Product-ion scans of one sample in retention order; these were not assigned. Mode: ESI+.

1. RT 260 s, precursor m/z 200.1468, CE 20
74.0972:0.07
88.9690:0.07
100.0761:0.03
106.9924:0.03
117.9547:0.06
125.0028:0.03
125.9611:0.03
128.9510:0.40
135.9455:0.11
135.9650:0.06
146.9614:0.28
153.9557:0.06
153.9758:0.03
158.0031:0.12
158.9614:0.50
176.0134:0.08
176.9721:0.24
200.1466:1.00

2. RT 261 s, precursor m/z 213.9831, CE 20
57.0707:0.06
72.0815:0.03
95.0497:0.04
141.0005:0.68
158.0271:1.00

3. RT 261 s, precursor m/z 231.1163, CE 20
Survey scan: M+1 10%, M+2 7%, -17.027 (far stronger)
103.9552:0.12
170.9507:0.12
172.0230:0.15
178.0504:0.13
206.7636:0.13
219.0464:1.00

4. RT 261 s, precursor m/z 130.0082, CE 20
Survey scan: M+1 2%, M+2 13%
55.9352:0.04
78.9977:0.15
88.9532:0.09
97.0081:1.00
102.0135:0.02
120.0239:0.33
125.0028:0.03
130.0085:0.06

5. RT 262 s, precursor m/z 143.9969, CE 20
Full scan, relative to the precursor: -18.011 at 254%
63.9444:0.11
70.9719:0.09
81.0145:0.10
84.9603:0.23
84.9637:0.09
101.9501:0.13
120.0238:1.00

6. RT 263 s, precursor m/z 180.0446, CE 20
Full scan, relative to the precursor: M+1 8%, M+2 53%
51.9643:0.06
56.9655:0.20
57.0707:0.28
64.0371:0.05
97.9917:0.30
102.9486:0.07
116.0022:0.14
128.9509:0.06
133.1009:0.06
137.0148:0.07
137.9226:0.05
137.9644:0.09
140.9513:0.05
146.0200:0.13
155.9337:0.09
155.9748:1.00
156.9747:0.08
174.9855:0.06

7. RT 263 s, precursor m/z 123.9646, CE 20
81.0705:0.04
82.0144:0.18
83.0151:0.04
95.0496:0.02
100.0248:1.00
101.0255:0.15
118.0352:0.45
119.0358:0.05
123.9646:0.03

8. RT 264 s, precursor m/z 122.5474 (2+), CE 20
55.0318:0.02
59.0263:0.02
62.4277:0.02
62.9298:0.04
71.5319:0.03
80.0500:0.03
82.0143:0.18
82.5510:0.02
82.5541:0.02
94.0656:0.10
95.0497:0.02
100.0248:1.00
104.3248:0.02
105.0340:0.03
118.0352:0.50
118.2106:0.03
128.3975:0.03
221.9182:0.13

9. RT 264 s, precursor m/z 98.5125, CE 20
56.9655:1.00
87.0046:0.13

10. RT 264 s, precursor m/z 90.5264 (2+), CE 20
56.9656:1.00
58.5054:0.06
67.5106:0.34
70.0134:0.03
76.5158:0.21
79.0185:0.30
85.5210:0.04
87.0046:0.14
88.0237:0.23
96.0098:0.03
97.0290:0.02
113.9641:0.11
131.9744:0.07

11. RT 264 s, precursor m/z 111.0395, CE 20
68.9829:0.04
77.9994:0.09
82.0145:0.03
87.0046:1.00
88.0048:0.26
96.0099:0.17
97.0100:0.24
100.0249:0.08
105.0037:0.12

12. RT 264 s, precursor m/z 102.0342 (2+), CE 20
55.0550:0.06
56.9656:1.00
58.5054:0.06
59.0611:0.04
60.0816:0.03
60.9585:0.13
60.9872:0.05
67.5106:0.31
70.0133:0.13
76.5159:0.22
78.9977:0.10
79.0185:0.96
88.0238:0.79
90.5264:0.03
97.0081:0.25
97.0289:0.06
99.5316:0.04
120.0239:0.06

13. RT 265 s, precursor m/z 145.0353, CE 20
62.9298:0.06
103.9560:0.07
121.9664:1.00
122.0194:0.08

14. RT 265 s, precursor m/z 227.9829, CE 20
70.0658:0.12
71.0499:0.31
74.0367:0.04
86.0606:0.05
139.1616:0.04
141.0004:0.37
148.1060:0.04
158.0273:0.15
163.9402:0.04
167.1442:0.04
170.0271:1.00
172.0429:0.19
181.9508:0.06

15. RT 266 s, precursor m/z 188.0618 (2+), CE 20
55.9352:0.11
57.0707:1.00
105.9352:0.18
123.9456:0.14
128.9508:0.13
137.0143:0.22
146.0198:0.35
146.9615:0.16
162.5433:0.11
163.9404:0.52
165.0459:0.68
174.0511:0.92
181.9508:0.41
218.4567:0.36
231.9951:0.89
250.0056:0.87
255.0113:0.62
273.0217:0.38

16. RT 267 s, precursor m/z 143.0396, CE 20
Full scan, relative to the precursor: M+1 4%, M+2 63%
56.9430:0.09
72.9378:0.19
90.9483:0.10
95.0497:0.03
97.0081:0.06
97.0653:0.03
97.9692:0.03
101.9503:0.03
102.0136:0.06
108.9589:0.02
113.9640:0.50
114.9675:0.03
118.9677:0.09
119.9606:0.02
119.9880:0.08
120.0239:1.00
131.9744:0.20
137.9983:0.07

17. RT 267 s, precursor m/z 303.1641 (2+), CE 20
92.0193:0.02
128.5046:0.02
220.3623:0.06
220.3762:0.06
238.8719:0.02
244.1328:0.27
244.6339:0.03
256.8822:0.04
274.9054:0.04
278.8719:0.02
281.1508:0.03
292.9157:0.02
294.1588:0.04
303.1639:1.00
381.7870:0.02
425.7057:0.02
425.7386:0.02
514.0303:0.02

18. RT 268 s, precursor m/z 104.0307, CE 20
58.0659:0.19
60.0451:0.02
60.9584:0.03
62.9298:1.00
72.0451:0.03
78.9977:0.03
81.0150:0.04
90.0200:0.03
97.0082:0.10

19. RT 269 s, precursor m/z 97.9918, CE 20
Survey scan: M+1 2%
56.9655:1.00

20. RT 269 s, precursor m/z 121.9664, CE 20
79.0548:0.43
93.0704:1.00
94.0655:0.99
101.1263:0.29
105.0701:0.37
107.9760:0.30
121.9662:0.88

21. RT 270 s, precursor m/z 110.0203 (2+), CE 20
67.0550:0.05
68.9828:0.03
77.9994:0.07
81.0705:0.04
86.0071:0.05
87.0046:1.00
96.0098:0.20
98.5125:0.09
100.0248:0.08
105.0037:0.11
113.9641:0.22
118.0352:0.03
123.0141:0.04
131.9743:0.13
219.7085:0.04
219.7221:0.03

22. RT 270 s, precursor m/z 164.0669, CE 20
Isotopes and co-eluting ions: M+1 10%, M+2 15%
82.0144:0.19
100.0248:1.00
105.0339:0.09
118.0352:0.41
122.0197:0.03
123.0405:0.09
135.0803:0.02
139.9816:0.12
139.9876:0.03
141.0510:0.05
164.0706:0.03

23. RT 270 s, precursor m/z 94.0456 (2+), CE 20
62.0245:0.05
71.0298:1.00
80.0350:0.23
82.5377:0.07
100.0249:0.03

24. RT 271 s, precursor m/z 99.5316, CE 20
56.9655:0.20
57.0455:0.11
58.0659:0.05
58.9616:0.03
71.0498:0.07
72.9378:0.03
77.9993:0.07
81.0704:0.02
87.0046:1.00
88.0047:0.06
90.9482:0.03
96.0098:0.13
97.0101:0.07

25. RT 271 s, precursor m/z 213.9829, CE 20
57.0706:0.06
72.0815:0.03
95.0496:0.04
141.0004:0.66
158.0270:1.00

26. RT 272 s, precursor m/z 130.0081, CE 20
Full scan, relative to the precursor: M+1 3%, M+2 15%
55.9351:0.03
78.9977:0.13
88.9532:0.07
88.9690:0.02
97.0081:1.00
120.0238:0.34
125.0029:0.03
130.0083:0.07

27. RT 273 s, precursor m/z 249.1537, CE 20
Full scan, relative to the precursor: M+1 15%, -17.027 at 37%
72.0815:0.03
80.9485:0.08
107.0022:0.02
109.8844:0.02
114.9307:0.03
141.0006:0.04
160.1249:0.02
161.0964:0.05
170.0267:0.05
192.8816:0.02
219.1621:0.19
224.9284:0.07
231.1209:0.07
232.1270:1.00
242.9071:0.03
249.1537:0.16

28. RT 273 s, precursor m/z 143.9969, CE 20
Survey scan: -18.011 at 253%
78.9978:0.05
84.9604:0.16
89.1108:0.04
97.0081:0.07
97.0654:0.05
101.9504:0.05
102.0133:0.06
106.8819:0.05
107.1454:0.03
119.9879:0.04
120.0239:1.00
120.9652:0.05

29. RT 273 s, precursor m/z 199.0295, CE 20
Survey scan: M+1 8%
62.9812:0.06
74.0972:0.37
74.9316:0.39
97.0747:0.06
100.0762:0.17
106.9924:0.16
115.9578:0.98
125.0027:0.35
126.9559:0.14
133.9682:1.00
141.0005:0.14
151.9788:0.50
156.9662:0.13
158.0030:0.96
160.0444:0.06
174.9770:0.07
174.9849:0.16
176.0134:0.46

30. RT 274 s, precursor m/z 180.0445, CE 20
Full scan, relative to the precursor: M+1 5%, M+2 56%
56.9656:0.27
57.0706:0.24
80.0182:0.05
97.9919:0.37
102.9491:0.06
107.1405:0.05
116.0024:0.13
122.1387:0.05
126.0199:0.05
128.9510:0.11
132.9588:0.05
137.9644:0.11
140.9516:0.09
146.0197:0.08
155.9334:0.06
155.9748:1.00
156.9752:0.07
174.9852:0.09

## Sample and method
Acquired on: Thermo Q Exactive HF hybrid Orbitrap
Run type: pooled QC
Sample: material: Phytoplankton
Study: Kīlauea lava fuels phytoplankton bloom in the North Pacific Ocean - study of particulate metabolites
Accession: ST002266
